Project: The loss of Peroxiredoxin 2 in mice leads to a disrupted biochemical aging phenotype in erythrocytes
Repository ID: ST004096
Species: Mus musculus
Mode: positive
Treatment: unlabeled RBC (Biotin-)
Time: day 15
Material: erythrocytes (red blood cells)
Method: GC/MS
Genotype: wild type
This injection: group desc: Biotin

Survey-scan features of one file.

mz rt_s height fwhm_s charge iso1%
197.0 284 4.3e5 1 - -
54.1 284 4.1e5 1 - -
149.1 284 2.9e5 1 1 14
190.1 285 4.5e5 1 - -
148.1 285 3.4e5 1 - -
116.1 285 6.0e6 1 1 14
147.1 285 1.6e6 1 - -
115.4 285 1.4e6 1 - -
170.1 286 4.7e5 1 1 14
82.1 291 1.2e6 1 - -
75.0 291 1.2e6 1 - -
55.1 291 9.6e5 1 - -
67.1 291 9.5e5 1 1 10
59.1 291 4.6e5 1 - -
83.1 291 4.0e5 2 - -
54.2 291 2.8e5 1 - -
81.0 291 7.8e5 1 - -
143.1 293 1.8e6 1 1 17
188.2 293 3.7e5 2 - -
70.1 293 3.9e5 1 - -
73.0 295 4.4e6 1 1 11
102.1 295 4.2e6 1 1 11
147.1 295 2.1e6 2 1 15
204.2 295 3.1e5 1 1 20
72.3 295 6.9e5 2 - -
188.0 300 4.7e5 3 1 22
73.0 301 2.7e6 2 1 10
188.2 301 5.7e5 1 1 18
130.1 301 5.3e5 1 - -
267.1 302 3.5e5 1 1 20
158.2 305 8.6e5 1 1 14
116.1 305 3.0e5 1 - -
72.1 306 2.8e5 3 - -
191.1 308 5.0e5 1 - -
146.6 315 3.1e5 1 - -
147.1 319 1.1e6 2 - -
148.2 319 1.1e6 1 - -
65.0 319 3.9e5 2 - -
91.1 319 3.4e6 1 - -
92.1 319 2.1e6 1 1 9
